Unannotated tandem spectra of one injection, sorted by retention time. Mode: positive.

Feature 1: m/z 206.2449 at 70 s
m/z | Abund
--- | ---
123.084 | 55.9
135.116 | 70.6
159.022 | 39.9
162.969 | 64.0
174.022 | 68.3
180.834 | 18.9
186.084 | 70.3
186.886 | 100.0

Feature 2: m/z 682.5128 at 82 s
m/z | Abund
--- | ---
210.096 | 100.0
228.162 | 29.5
229.174 | 6.4
328.205 | 13.2
375.054 | 6.8
455.233 | 13.9
550.959 | 9.3
555.328 | 21.6
556.294 | 14.5
557.621 | 7.3
559.961 | 9.0
594.338 | 12.1
618.150 | 6.3
619.270 | 16.8
624.051 | 6.8
625.334 | 7.7
635.083 | 12.1
636.401 | 9.2
654.022 | 7.7
654.333 | 10.5
659.717 | 7.6
659.918 | 6.3

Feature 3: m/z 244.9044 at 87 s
m/z | Abund
--- | ---
120.088 | 94.3
130.875 | 8.3
135.037 | 13.6
144.032 | 35.0
147.100 | 18.3
154.176 | 9.6
156.053 | 10.0
164.084 | 16.2
166.935 | 16.3
172.114 | 20.2
183.033 | 78.7
186.144 | 91.2
187.186 | 19.3
197.084 | 9.6
208.950 | 14.4
215.095 | 13.1
217.092 | 100.0
224.970 | 16.2
225.200 | 16.2
226.990 | 12.3
228.990 | 14.1
229.217 | 10.1

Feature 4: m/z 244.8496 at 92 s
m/z | Abund
--- | ---
120.056 | 87.9
121.081 | 11.8
144.053 | 25.7
149.157 | 24.3
163.007 | 9.8
167.103 | 24.9
175.142 | 33.6
183.086 | 70.7
184.020 | 28.2
187.055 | 12.3
187.237 | 9.9
197.896 | 10.4
198.991 | 12.4
201.100 | 11.5
209.053 | 19.2
215.036 | 13.5
217.060 | 100.0
219.823 | 19.6
223.217 | 37.5
224.951 | 17.4
227.099 | 32.8
228.896 | 10.7

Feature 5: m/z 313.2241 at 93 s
m/z | Abund
--- | ---
109.125 | 77.8
125.112 | 70.6
183.072 | 50.9
189.147 | 42.0
209.002 | 82.7
222.051 | 79.8
223.076 | 83.7
223.908 | 70.9
237.038 | 54.2
250.803 | 60.1
251.118 | 73.7
257.206 | 100.0
266.022 | 37.6
267.951 | 74.1
268.185 | 54.6
276.116 | 60.9
283.053 | 39.4
285.867 | 75.1
293.014 | 76.5
294.084 | 56.0
295.178 | 98.1
304.178 | 43.0

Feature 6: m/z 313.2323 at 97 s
m/z | Abund
--- | ---
101.050 | 50.9
109.131 | 100.0
111.053 | 30.1
123.022 | 30.8
133.040 | 72.7
137.117 | 38.0
149.042 | 32.5
152.053 | 38.9
167.030 | 38.6
222.130 | 45.6
233.123 | 40.2
238.114 | 53.5
239.233 | 32.0
243.209 | 31.5
253.090 | 81.1
266.916 | 60.1
278.915 | 45.9
295.201 | 30.1
296.174 | 45.0
296.835 | 47.8
297.303 | 32.6
298.166 | 40.9

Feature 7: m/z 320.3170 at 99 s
m/z | Abund
--- | ---
161.979 | 16.1
172.022 | 6.0
177.142 | 5.1
190.000 | 27.0
214.902 | 4.5
220.115 | 5.6
246.980 | 7.1
249.178 | 3.9
273.040 | 6.6
276.086 | 4.5
283.013 | 5.2
283.834 | 3.7
290.089 | 100.0
291.112 | 8.6
293.866 | 6.8
297.856 | 4.5
300.095 | 4.2
301.046 | 8.9
301.748 | 4.1
302.145 | 3.9
303.029 | 14.1
316.960 | 7.4

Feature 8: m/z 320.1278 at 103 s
m/z | Abund
--- | ---
124.135 | 7.3
161.996 | 37.6
189.999 | 24.7
200.899 | 9.6
210.991 | 11.7
218.934 | 12.1
254.899 | 8.8
258.147 | 6.8
259.105 | 7.6
272.097 | 16.1
274.084 | 8.3
289.014 | 11.2
290.046 | 100.0
290.234 | 11.5
291.074 | 21.1
293.164 | 9.4
297.745 | 13.2
300.136 | 11.9
301.164 | 14.9
302.016 | 17.3
303.165 | 12.3
304.116 | 10.4

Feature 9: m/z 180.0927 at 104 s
m/z | Abund
--- | ---
109.084 | 9.5
119.846 | 42.4
120.132 | 8.1
137.928 | 9.8
146.928 | 13.4
153.085 | 10.3
159.879 | 100.0
160.865 | 14.8
161.206 | 33.9
162.994 | 32.0
176.928 | 4.2

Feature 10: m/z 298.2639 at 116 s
m/z | Abund
--- | ---
180.007 | 58.5
181.023 | 4.8
182.133 | 3.0
278.158 | 2.2
278.893 | 3.0
279.315 | 10.1
280.052 | 100.0
281.103 | 6.5

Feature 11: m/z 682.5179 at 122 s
m/z | Abund
--- | ---
210.110 | 100.0
211.152 | 7.8
228.076 | 50.6
346.142 | 9.6
419.680 | 7.5
455.155 | 21.0
456.116 | 8.3
472.868 | 7.5
555.370 | 34.8
556.242 | 22.5
580.741 | 8.1
596.834 | 8.6
617.647 | 9.1
618.107 | 12.4
619.078 | 8.0
624.779 | 9.1
635.694 | 23.8
644.802 | 11.2
653.867 | 12.2
654.355 | 9.0
665.038 | 10.2
667.303 | 8.0

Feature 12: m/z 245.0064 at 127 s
m/z | Abund
--- | ---
120.113 | 100.0
125.055 | 10.7
134.930 | 21.1
154.022 | 10.1
165.084 | 9.7
169.040 | 27.0
182.968 | 22.4
183.235 | 10.0
186.144 | 31.8
197.116 | 11.6
199.035 | 39.0
200.950 | 18.8
209.116 | 15.4
215.060 | 19.9
217.066 | 70.9
223.758 | 12.6
224.835 | 15.7
225.114 | 32.1
226.023 | 14.5
227.216 | 27.7
228.022 | 10.5
237.835 | 15.5

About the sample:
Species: Fungi
Instrument: amaZon X
Preparation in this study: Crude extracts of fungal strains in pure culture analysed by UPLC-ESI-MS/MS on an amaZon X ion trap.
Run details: material: crude extract of pure fungal culture; setting: root endosphere isolate; method: UPLC-ESI-MS/MS, amaZon X
Study: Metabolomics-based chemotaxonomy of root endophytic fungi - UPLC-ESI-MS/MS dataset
